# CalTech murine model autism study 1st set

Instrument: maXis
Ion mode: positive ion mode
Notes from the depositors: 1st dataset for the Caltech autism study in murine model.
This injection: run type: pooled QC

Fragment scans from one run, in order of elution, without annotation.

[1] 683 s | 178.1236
178.1248 (100)
141.0739 (9)
136.9280 (9)
134.0672 (10)
119.0480 (27)
96.0850 (11)
91.0525 (12)

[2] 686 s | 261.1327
261.1290 (100)
259.2783 (8)
245.2291 (10)
245.1903 (10)
244.1161 (9)
233.9428 (6)
205.0449 (6)
201.9252 (6)
173.0676 (10)
112.9930 (13)
107.9665 (10)

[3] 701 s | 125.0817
115.9626 (100)

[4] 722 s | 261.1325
261.1308 (100)
222.0039 (4)
201.1636 (5)
184.8853 (7)
165.8447 (4)
115.9693 (6)
102.9366 (4)

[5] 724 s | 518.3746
518.3711 (30)
474.3234 (16)
473.3141 (100)
418.0573 (10)
417.2521 (60)
404.7553 (9)
362.1936 (29)
361.1981 (75)
316.9756 (8)
306.1411 (16)
305.1331 (46)
249.0683 (22)
198.9266 (10)
101.0735 (9)

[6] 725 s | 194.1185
194.1148 (100)
171.9531 (8)
154.9300 (6)
136.0510 (12)
135.0451 (15)
126.0672 (7)
118.0544 (4)

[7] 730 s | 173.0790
173.0802 (100)
151.9397 (6)
133.9433 (10)
130.0592 (17)

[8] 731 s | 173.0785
173.0795 (100)
157.0549 (9)
130.0614 (9)
129.0691 (6)
86.0947 (10)

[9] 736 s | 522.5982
522.5993 (100)
520.5563 (9)
506.4903 (1)
501.1207 (2)
477.7253 (2)
476.7454 (1)
433.8257 (2)
420.2961 (3)
403.2343 (2)
374.2294 (2)
270.3379 (2)
234.0398 (2)
168.0569 (2)
135.1165 (2)

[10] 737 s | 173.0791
173.0784 (100)
151.9396 (7)
133.9263 (8)
131.0636 (13)
130.9304 (8)
130.0636 (18)
90.9778 (9)

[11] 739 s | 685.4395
685.4389 (100)
683.4145 (3)
681.4930 (2)
666.4815 (3)
665.4636 (5)
664.4619 (3)
552.3332 (3)
516.7433 (2)
497.2642 (3)
282.2835 (2)
200.1228 (2)
184.0674 (2)
156.1605 (2)
87.0477 (2)

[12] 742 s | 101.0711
101.5084 (8)
101.0717 (100)
100.0768 (30)

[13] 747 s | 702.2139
702.2045 (21)
446.1263 (21)
445.1139 (29)
439.1993 (28)
371.1044 (58)
360.0211 (22)
359.0291 (30)
355.0717 (76)
285.0124 (33)
281.0493 (18)
267.0010 (19)
225.0441 (37)
223.0613 (21)
184.0726 (100)

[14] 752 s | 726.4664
724.5146 (3)
687.4443 (11)
686.4401 (40)
685.4372 (100)
664.4584 (4)
663.4585 (10)
608.3969 (3)
552.3251 (2)
551.3345 (2)
496.2713 (2)
495.2701 (7)
439.2055 (5)
184.0739 (7)

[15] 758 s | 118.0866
118.1507 (4)
118.1249 (6)
118.0852 (100)
117.9802 (7)
116.9746 (39)

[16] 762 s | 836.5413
836.5477 (65)
834.6696 (21)
834.6089 (28)
834.5281 (57)
776.6025 (27)
747.4965 (26)
652.6034 (25)
652.5396 (56)
651.5389 (100)
649.5214 (20)
341.3063 (21)
207.9984 (48)
184.0742 (79)
146.9815 (33)

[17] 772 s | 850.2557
445.1205 (29)
429.0912 (36)
372.1042 (21)
371.1021 (75)
359.0312 (46)
357.0688 (20)
356.0736 (18)
355.0694 (100)
300.0632 (20)
299.0632 (42)
285.0111 (21)
281.0527 (38)
267.0037 (19)
223.0637 (21)

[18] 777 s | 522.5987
522.6014 (100)
520.5854 (7)
520.5439 (2)
520.2664 (2)
507.3843 (2)
481.1457 (2)
474.8947 (2)
428.9056 (2)
396.9342 (2)
309.0966 (3)
305.1762 (2)
299.0702 (2)
298.3438 (2)
190.9003 (2)

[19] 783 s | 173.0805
173.0786 (100)
150.9641 (8)
90.9790 (16)

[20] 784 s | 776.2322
772.6320 (20)
445.1234 (46)
429.0884 (21)
372.0981 (27)
371.1017 (95)
359.0284 (23)
355.0697 (100)
299.0617 (37)
285.0090 (36)
281.0514 (34)
267.0004 (20)
225.0460 (25)
223.0651 (26)
184.0728 (68)

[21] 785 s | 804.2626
804.2693 (43)
802.6383 (18)
802.5501 (29)
749.5662 (14)
748.4925 (22)
747.4973 (39)
644.4398 (14)
623.4985 (32)
601.5200 (20)
597.4921 (18)
578.5325 (15)
184.0754 (100)
146.9830 (34)
104.1047 (15)

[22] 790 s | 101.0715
101.0714 (100)
99.0047 (2)
98.9751 (3)
98.0083 (6)
95.8927 (2)

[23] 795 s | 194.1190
194.1192 (100)
161.0120 (7)
151.9402 (7)
146.9765 (10)
140.9515 (7)
135.0438 (15)
131.9532 (7)
110.1341 (4)
102.9720 (8)
88.8718 (7)

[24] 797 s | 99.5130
98.0079 (21)
97.0103 (100)
96.9882 (5)
92.9492 (8)
91.0075 (6)
89.0018 (11)
88.0050 (56)
80.9942 (5)
78.9984 (13)
76.0258 (2)
74.9387 (13)

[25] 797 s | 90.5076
89.0019 (16)
88.0044 (100)
87.0939 (6)
84.9440 (4)
78.9998 (15)

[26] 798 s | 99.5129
98.0030 (5)
97.0091 (100)
96.0135 (7)
92.9479 (3)
89.0014 (7)
88.0050 (62)
87.0035 (9)
83.9970 (7)
78.9979 (8)
74.9384 (12)

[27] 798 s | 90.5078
89.0031 (5)
88.0061 (100)
87.0041 (27)
79.9976 (7)
79.0194 (4)
78.9992 (30)
77.9999 (6)

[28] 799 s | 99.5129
98.0064 (28)
97.0423 (3)
97.0102 (100)
92.0046 (3)
91.0063 (4)
89.0002 (11)
88.0053 (71)
87.0043 (17)
84.9947 (3)
79.0167 (4)
78.9993 (10)

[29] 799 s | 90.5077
89.0020 (7)
88.0045 (100)
87.0054 (46)
86.0179 (4)
79.0186 (4)
79.0003 (16)
77.9967 (11)

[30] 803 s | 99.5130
98.0086 (29)
97.0100 (100)
96.0104 (51)
95.9953 (8)
91.9655 (5)
88.0062 (49)
87.0043 (66)
83.9983 (7)
79.0031 (14)
77.9984 (11)

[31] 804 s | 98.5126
97.0098 (44)
96.0110 (22)
95.0118 (8)
92.9549 (11)
90.9505 (4)
89.0021 (7)
88.0042 (31)
87.0050 (100)
86.0061 (10)
82.9973 (9)
78.9969 (7)
78.9472 (5)
78.0019 (9)
77.0005 (16)

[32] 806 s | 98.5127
97.0100 (14)
96.0102 (42)
95.0098 (15)
90.9471 (8)
88.9980 (4)
88.0054 (11)
87.1200 (6)
87.0045 (100)
82.9950 (7)
77.9958 (11)

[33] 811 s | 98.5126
96.9977 (2)
96.0099 (58)
95.0100 (4)
93.0037 (3)
90.9480 (5)
90.0068 (5)
88.9520 (3)
88.0074 (5)
87.0845 (3)
87.0046 (100)
86.0093 (12)
82.9958 (5)
78.0013 (12)
77.0013 (3)

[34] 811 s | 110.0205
110.0214 (5)
99.9476 (4)
99.0135 (30)
98.0150 (10)
97.0086 (2)
96.0100 (38)
95.0126 (3)
90.0080 (5)
88.0063 (2)
87.0045 (100)
86.0067 (9)
82.9980 (4)
78.0000 (23)
77.0025 (4)

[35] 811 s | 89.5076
87.0047 (100)
86.0069 (7)
77.9999 (14)

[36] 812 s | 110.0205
110.0203 (3)
106.0157 (3)
105.0152 (5)
99.9485 (5)
99.0136 (29)
98.0153 (8)
96.0096 (44)
90.9446 (3)
90.0052 (2)
88.0052 (3)
87.0046 (100)
86.0068 (10)
82.9975 (3)
77.9988 (18)

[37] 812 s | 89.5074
87.0046 (100)
86.0068 (6)
82.9968 (2)
77.9996 (11)

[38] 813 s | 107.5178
105.0343 (74)
96.0102 (32)
95.0112 (51)
93.0200 (31)
91.9247 (25)
86.0059 (100)
84.0147 (84)
84.0016 (45)
80.0498 (35)

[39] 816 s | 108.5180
99.9505 (3)
99.0137 (3)
98.0149 (3)
96.0096 (39)
95.0126 (5)
90.9485 (5)
87.0049 (100)
86.0072 (7)
82.9978 (4)
78.0005 (16)

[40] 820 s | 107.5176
106.0137 (42)
104.0229 (40)
97.9931 (29)
97.9676 (35)
97.9536 (27)
95.0115 (52)
93.0220 (36)
92.0149 (35)
88.9529 (22)
87.0054 (19)
86.0063 (100)
78.0134 (24)

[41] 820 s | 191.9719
191.9726 (100)
173.9898 (22)
173.9623 (29)
170.9418 (31)
168.9495 (30)
167.9616 (22)
158.9717 (24)
155.9778 (55)
150.9680 (24)
148.9886 (29)
142.9542 (26)
135.0483 (26)
132.9592 (95)
131.9738 (26)

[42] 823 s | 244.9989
230.1288 (21)
221.9810 (100)
221.0001 (17)
203.9730 (43)
202.9758 (23)
193.9863 (79)
177.0165 (22)
175.9742 (34)
167.9740 (33)
158.9796 (36)
157.9666 (38)
156.9835 (47)
132.9591 (19)
131.9509 (18)

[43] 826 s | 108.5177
106.0021 (2)
99.0154 (5)
96.0084 (19)
95.0116 (7)
90.9496 (4)
90.9030 (3)
87.0052 (100)
86.0063 (18)
82.9976 (8)
77.9990 (14)
77.9705 (3)
77.0023 (5)

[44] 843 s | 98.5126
97.0096 (4)
96.0106 (27)
95.0123 (9)
90.9507 (5)
90.0079 (4)
88.0054 (4)
87.0047 (100)
83.0000 (4)
77.9997 (17)

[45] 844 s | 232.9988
232.9982 (28)
209.9784 (38)
192.9782 (52)
191.9759 (100)
190.9660 (30)
189.9793 (22)
180.9834 (16)
175.0045 (17)
173.9865 (18)
164.0248 (18)
150.9699 (19)
149.9577 (18)
142.9593 (22)
132.9586 (19)

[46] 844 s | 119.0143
119.0139 (38)
117.0165 (65)
116.9706 (23)
116.0284 (23)
114.9771 (25)
113.9637 (89)
109.0147 (30)
108.0147 (100)
107.0226 (30)
100.1149 (34)
95.0138 (46)
90.9500 (32)
88.0024 (25)
78.9993 (23)

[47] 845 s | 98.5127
97.0035 (2)
96.1016 (2)
96.0536 (2)
96.0096 (82)
95.0141 (2)
90.9465 (4)
88.9501 (2)
88.0087 (5)
87.0049 (100)
83.0032 (3)
78.0000 (17)
77.9858 (3)
77.0028 (3)

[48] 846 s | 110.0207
110.0209 (4)
108.0193 (3)
99.9488 (5)
99.0142 (22)
98.0142 (10)
97.0077 (2)
96.0102 (43)
90.9494 (3)
90.0104 (3)
87.0051 (100)
86.9631 (3)
86.0066 (16)
82.9972 (4)
78.0001 (22)

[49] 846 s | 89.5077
87.0050 (100)
86.0066 (8)
77.9992 (14)
77.0035 (2)

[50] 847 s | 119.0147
119.0149 (25)
117.0133 (40)
115.9648 (24)
114.9844 (12)
112.9529 (15)
110.9517 (18)
108.0158 (100)
102.9558 (13)
89.0214 (28)
85.0086 (32)

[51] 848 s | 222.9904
222.9896 (19)
216.9802 (35)
200.0002 (18)
182.9840 (29)
182.9471 (20)
181.9930 (15)
177.9801 (23)
160.9725 (14)
159.9710 (58)
141.9606 (100)
140.9611 (18)
139.9640 (15)
113.9647 (13)
97.9672 (44)

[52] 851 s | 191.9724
191.9710 (100)
177.0175 (14)
174.9927 (20)
174.9619 (16)
173.9884 (30)
173.9589 (38)
162.9712 (27)
150.9681 (84)
149.9592 (18)
144.9572 (15)
142.9530 (27)
132.9571 (87)
92.9540 (16)
90.9482 (21)

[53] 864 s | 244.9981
224.9249 (18)
222.9901 (29)
221.9803 (100)
203.9595 (19)
195.0095 (20)
193.9875 (51)
186.0389 (17)
180.9892 (21)
176.9791 (54)
175.9772 (24)
158.9737 (38)
156.9836 (51)
149.9636 (29)
129.9586 (21)

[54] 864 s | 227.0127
203.9940 (31)
185.9805 (31)
161.9705 (20)
158.0145 (59)
157.9925 (24)
143.9974 (36)
140.0021 (25)
131.9748 (30)
125.9858 (25)
116.9903 (38)
115.9646 (26)
113.9627 (47)
98.9745 (100)
84.9610 (22)

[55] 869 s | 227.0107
205.0630 (13)
204.9692 (17)
184.9808 (16)
181.0019 (15)
176.0214 (57)
174.9749 (12)
164.9735 (11)
163.0005 (21)
158.0120 (100)
140.0009 (55)
139.9789 (20)
134.9963 (21)
116.9891 (22)
100.9702 (23)

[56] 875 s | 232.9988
233.0019 (20)
209.9877 (69)
192.9623 (25)
191.9729 (100)
190.9905 (21)
190.9633 (38)
189.0031 (17)
174.9783 (22)
173.9611 (38)
168.9809 (15)
162.9679 (27)
150.9687 (61)
132.9573 (45)
98.9776 (15)

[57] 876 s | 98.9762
98.9754 (100)
96.0080 (17)
90.9488 (6)
88.0018 (8)
87.0050 (32)
83.9979 (8)
80.9476 (7)

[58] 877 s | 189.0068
187.1004 (16)
183.0217 (31)
165.0109 (19)
164.9791 (36)
157.9892 (31)
150.9787 (30)
149.9636 (18)
147.9536 (19)
146.9366 (20)
144.0268 (18)
133.0140 (22)
130.9643 (17)
115.9634 (18)
98.9768 (100)

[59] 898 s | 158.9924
152.9488 (11)
150.9724 (18)
143.1047 (11)
139.0054 (13)
136.9505 (17)
134.9994 (40)
120.9568 (10)
118.9669 (13)
116.9860 (56)
115.0484 (10)
98.9761 (100)
98.9514 (10)
97.9703 (18)
97.0649 (12)

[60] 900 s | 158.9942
151.9705 (9)
150.9682 (16)
143.9600 (8)
141.9564 (9)
134.9980 (18)
134.9568 (6)
133.9597 (8)
132.9572 (7)
128.0300 (5)
116.9863 (34)
115.9803 (5)
99.9538 (5)
98.9764 (100)
84.9645 (5)
